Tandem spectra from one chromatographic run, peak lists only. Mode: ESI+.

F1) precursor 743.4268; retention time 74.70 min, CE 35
strong (>30%): 383.3127
medium (5-30%): 384.3606
weak (<5%): 726.5452

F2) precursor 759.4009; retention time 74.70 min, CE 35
strong (>30%): 399.4388 741.5221
medium (5-30%): 417.2621 509.5280 586.3860 669.4341 699.6538 714.2643 722.4283 735.3705

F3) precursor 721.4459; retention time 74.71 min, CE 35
strong (>30%): 573.3726 663.3068 703.5226 704.5037 705.4394
medium (5-30%): 377.3906 471.3587 539.3808 572.4080 618.4252

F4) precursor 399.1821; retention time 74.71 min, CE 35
strong (>30%): 381.3963
medium (5-30%): 232.1465 245.1376 247.1581 327.2766 340.3295 353.1935 355.2878 357.1762 380.3776

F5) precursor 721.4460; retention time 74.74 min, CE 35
strong (>30%): 409.2482 573.2609 703.5413
medium (5-30%): 361.3524 410.2673 417.1900 527.4384 572.0743 591.4310 689.5716

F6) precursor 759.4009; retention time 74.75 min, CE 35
strong (>30%): 399.3009 509.5546 741.5529
medium (5-30%): 289.1936 501.4295 517.2552 631.4232 684.2461 740.8347 743.4448

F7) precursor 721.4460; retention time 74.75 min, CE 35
strong (>30%): 573.3841 684.0292 686.2014 703.6512 704.5757
medium (5-30%): 542.4576 551.3197 646.1192 663.5270 694.6377

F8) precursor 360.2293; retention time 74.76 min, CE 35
strong (>30%): 273.2365 301.2350 342.3891 343.2983
medium (5-30%): 149.1209 189.0414 283.1055 300.3448 315.3785 325.2725

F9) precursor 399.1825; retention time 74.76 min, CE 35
strong (>30%): 381.3297
medium (5-30%): 209.0875 215.0630 232.0854 339.2363 340.8306 353.3365 357.2616 380.2406 390.4382

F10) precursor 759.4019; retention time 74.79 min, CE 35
strong (>30%): 399.3486 740.6458 741.5566
medium (5-30%): 416.9442 446.8464 509.4700 556.7972 631.0734 675.4056 715.6981

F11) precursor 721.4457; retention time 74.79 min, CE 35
strong (>30%): 361.2328 572.5519 573.4599 574.4930 690.8414 703.5695 704.4542
medium (5-30%): 410.2898 411.3383 533.0561

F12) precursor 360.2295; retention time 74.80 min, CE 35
strong (>30%): 273.2248 301.2503 343.2982
medium (5-30%): 149.0826 191.2274 272.2298 283.2310 315.3589 325.3407 342.3858

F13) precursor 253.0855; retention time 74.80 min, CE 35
strong (>30%): 150.9910
medium (5-30%): 129.0058 152.0007 197.1724 217.1172 225.2013 235.1790 238.0772
weak (<5%): 123.0245 179.0785

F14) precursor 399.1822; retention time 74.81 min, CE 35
strong (>30%): 381.4279
medium (5-30%): 207.2025 231.2033 232.1141 276.2168 313.3348 353.4230 357.3517 371.3293 390.3637

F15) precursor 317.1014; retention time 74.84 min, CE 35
strong (>30%): 233.0392
medium (5-30%): 231.0475 232.2288

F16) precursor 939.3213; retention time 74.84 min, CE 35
strong (>30%): 531.3210 578.6268 579.3681 583.2277 706.4282 758.0651 819.3213 895.6620 914.0432 920.1913

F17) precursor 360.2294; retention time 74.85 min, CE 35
strong (>30%): 273.3293 301.3135 343.4226
medium (5-30%): 149.0646 173.1302 259.2088 283.2550 297.3047 300.3520 325.3953

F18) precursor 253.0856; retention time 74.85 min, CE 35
strong (>30%): 150.9722
medium (5-30%): 128.9875 197.2013 225.1433 235.2536 238.0610
weak (<5%): 152.0708 167.0787 207.0641 211.1788

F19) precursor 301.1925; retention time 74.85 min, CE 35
strong (>30%): 149.0671 273.3251 283.2786
medium (5-30%): 173.0899 185.0670 189.1470 203.0482 241.2710 259.1962 272.7248

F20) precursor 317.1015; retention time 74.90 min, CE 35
strong (>30%): 233.0423
medium (5-30%): 231.0783 232.2318

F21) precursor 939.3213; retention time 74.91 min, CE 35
strong (>30%): 379.4472 520.1947 593.4872 659.1647 758.1384 791.7077 818.5214 878.6198 915.7103 920.4620

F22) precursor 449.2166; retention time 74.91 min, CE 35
strong (>30%): 399.3646 431.2287
medium (5-30%): 245.1585 329.2990 339.2598 353.1562 371.1261 381.2429 389.2791 413.3003

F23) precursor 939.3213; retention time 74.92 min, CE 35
strong (>30%): 635.5709 773.2968 791.5306 801.1140 866.1236 884.6320 911.4293 921.0848 921.7961 922.7072

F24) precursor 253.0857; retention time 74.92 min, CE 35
strong (>30%): 151.0084
medium (5-30%): 129.0762 152.0057 225.1581 235.1084 238.1631
weak (<5%): 123.0865 181.1183 207.1504

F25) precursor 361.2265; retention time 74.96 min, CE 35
strong (>30%): 301.2162 343.2461
medium (5-30%): 149.1478 195.1001 207.1021 273.2198 283.2512 315.3003 325.2712
weak (<5%): 188.9687

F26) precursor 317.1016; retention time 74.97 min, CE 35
strong (>30%): 233.0416
medium (5-30%): 231.0766 232.2751

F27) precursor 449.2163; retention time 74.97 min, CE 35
strong (>30%): 399.3457 431.1831
medium (5-30%): 245.1973 329.2938 339.2705 353.2245 371.1407 381.2199 389.2565 413.1814

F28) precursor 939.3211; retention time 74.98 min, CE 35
strong (>30%): 483.4650 545.9621 552.5596 604.4187 629.6132 790.7541 806.2460 875.3381 920.6280 921.5811

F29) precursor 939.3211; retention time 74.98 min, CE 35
strong (>30%): 635.4108 773.0034 791.4436 800.6674 819.5936 921.4011
medium (5-30%): 783.3599 792.3738 795.5056 879.6622

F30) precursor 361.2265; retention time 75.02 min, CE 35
strong (>30%): 301.2349 343.2575
medium (5-30%): 149.0998 207.0028 273.2084 283.2775 325.2945
weak (<5%): 195.1110 297.1503 315.2433

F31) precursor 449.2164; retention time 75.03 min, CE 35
strong (>30%): 399.3537 431.2151
medium (5-30%): 245.2122 329.2262 339.3383 353.2701 371.2935 381.3641 389.2645 413.2310

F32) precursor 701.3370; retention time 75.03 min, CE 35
strong (>30%): 391.3357 425.3811 553.4448 571.4272
medium (5-30%): 277.2474 311.2152 552.5450 570.4977 625.4674 683.4475

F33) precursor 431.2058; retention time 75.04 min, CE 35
strong (>30%): 353.1889 371.2208 381.3089 413.2027
medium (5-30%): 325.3155 355.3507 373.3289 385.2909 395.2199 399.3008

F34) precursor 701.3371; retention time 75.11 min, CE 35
strong (>30%): 391.3519 553.4036 571.3007
medium (5-30%): 277.0647 311.0192 373.3779 425.2772 552.4523 625.5421 683.6040

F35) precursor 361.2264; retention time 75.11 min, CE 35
strong (>30%): 301.1824 343.2365
medium (5-30%): 148.9621 207.0307 273.1946 283.3050 325.2776
weak (<5%): 191.0740 195.2398 257.2888

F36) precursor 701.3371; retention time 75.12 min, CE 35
strong (>30%): 391.3111 553.4122 571.2661
medium (5-30%): 277.1718 311.1267 392.4325 425.3004 554.4095 572.2325 625.3514

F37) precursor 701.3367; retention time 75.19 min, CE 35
strong (>30%): 391.3381 553.4077 571.4006
medium (5-30%): 277.2711 373.3972 425.2889 552.3212 570.4161 625.5663 683.5388

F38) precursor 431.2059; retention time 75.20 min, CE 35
strong (>30%): 353.2138 371.2390 381.3347 413.1847
medium (5-30%): 325.2213 327.1895 355.3156 385.3924 395.1609 399.2329

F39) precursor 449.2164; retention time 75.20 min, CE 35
strong (>30%): 399.2742 431.2666
medium (5-30%): 245.1341 329.2610 371.2137 381.2495 389.2610 400.2912 413.2557 432.3170

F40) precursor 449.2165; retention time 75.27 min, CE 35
strong (>30%): 399.3033 431.2564
medium (5-30%): 245.1152 329.1993 339.2182 371.2223 381.2878 400.2770 413.2855 432.2604

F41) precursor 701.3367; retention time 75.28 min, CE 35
strong (>30%): 391.3492 553.4109 571.3486
medium (5-30%): 277.0611 311.1652 392.3082 425.2487 554.4482 625.4027 683.4876

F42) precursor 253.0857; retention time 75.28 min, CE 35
strong (>30%): 151.0829
medium (5-30%): 128.9762 152.1018 193.0249 197.1055 225.0895 235.0972 238.1824
weak (<5%): 178.9688 207.1891

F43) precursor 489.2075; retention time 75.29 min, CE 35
strong (>30%): 429.2988 471.2798
medium (5-30%): 335.1766 399.1546 479.7111
weak (<5%): 345.4135 353.2465 369.3333

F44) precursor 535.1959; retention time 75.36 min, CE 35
strong (>30%): 163.0513 177.0563 373.1690 517.4014
medium (5-30%): 323.1705 340.9391 476.0253 489.2321 491.1894 503.4957

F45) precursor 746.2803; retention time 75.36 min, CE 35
strong (>30%): 727.6295 728.6467 730.9946
medium (5-30%): 427.3699 497.5177 551.4616 584.5526 635.5782 702.4213 710.7364

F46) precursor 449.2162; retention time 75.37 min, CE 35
strong (>30%): 399.2691 431.2333
medium (5-30%): 245.1854 329.2245 339.2976 353.1701 371.1404 381.2513 389.4060 413.2209

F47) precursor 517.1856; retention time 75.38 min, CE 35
strong (>30%): 176.9771 291.1396 323.2056 485.3635
medium (5-30%): 355.1460
weak (<5%): 161.0348 199.1158 393.1724 453.2044 499.5846

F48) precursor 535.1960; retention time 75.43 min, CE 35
strong (>30%): 163.0579 177.0474 373.0880 517.4635
medium (5-30%): 309.2516 323.1992 341.0478 476.2603 489.2035 491.2048

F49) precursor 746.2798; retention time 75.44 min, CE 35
strong (>30%): 693.7828 727.5729
medium (5-30%): 506.2775 551.7219 579.4824 597.4321 674.1702 703.2139 726.3217 728.4277

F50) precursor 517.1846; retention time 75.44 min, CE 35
strong (>30%): 177.0457 291.2163 323.1246 485.3708
medium (5-30%): 355.1859
weak (<5%): 199.1021 295.2440 393.1603 453.3696 499.3113

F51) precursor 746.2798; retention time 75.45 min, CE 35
strong (>30%): 351.3816 585.4053 593.5315 631.8843 643.5464 728.6201 729.6043 737.7675
medium (5-30%): 285.2867 714.6875

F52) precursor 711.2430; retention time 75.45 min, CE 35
strong (>30%): 291.2318 323.1670 517.2867
medium (5-30%): 277.0999 355.2261 516.6627 635.4203 665.4692 692.6288 693.5372

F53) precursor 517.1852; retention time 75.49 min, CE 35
strong (>30%): 177.0853 291.1923 323.1315 485.2520
medium (5-30%): 199.1317 354.9488
weak (<5%): 161.0932 295.2065 393.1746 453.2908

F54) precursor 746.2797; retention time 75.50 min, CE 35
strong (>30%): 592.1136 602.7040 701.4933 715.5667 727.5019 728.4063
medium (5-30%): 395.4047 517.4791 688.5278 718.1154

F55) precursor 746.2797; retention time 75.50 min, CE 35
strong (>30%): 487.2336 499.3740 593.5516 728.5427 729.5989
medium (5-30%): 605.1241 643.6765 653.0472 686.6514 701.2022

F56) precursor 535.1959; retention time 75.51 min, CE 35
strong (>30%): 373.1940 374.1141 517.3746
medium (5-30%): 162.9896 177.0685 177.9869 405.3346 489.1953 490.6005 518.4133

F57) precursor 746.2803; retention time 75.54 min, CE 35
strong (>30%): 593.3458 728.6058 729.5689
medium (5-30%): 285.2093 592.0479 617.7963 685.2316 701.8641 702.6657 738.0399

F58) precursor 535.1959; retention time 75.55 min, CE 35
strong (>30%): 163.0571 176.9316 373.0875 374.0532 517.3594 518.4772
medium (5-30%): 164.1129 341.2101 405.4102 476.9705

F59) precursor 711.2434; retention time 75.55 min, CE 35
strong (>30%): 291.2255 323.1711 517.1135
medium (5-30%): 485.2758 645.5884 651.5804 675.6021 679.7902 692.2764 693.5082

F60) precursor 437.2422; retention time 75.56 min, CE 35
strong (>30%): 405.3201
medium (5-30%): 255.2505 307.2722 341.3483 349.2658 387.3083 391.1958 419.1803
weak (<5%): 267.1603 289.2084

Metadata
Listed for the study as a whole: Petroselinum crispum, blank sample
Mass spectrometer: LTQ-FT (Thermo Fisher Scientific)
This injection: cultivar: Paramount; tissue: root; organism: Petroselinum crispum; treatment: cultivation shelf grown, 15N labeled
Study: LC-MS analysis of parsley
Repository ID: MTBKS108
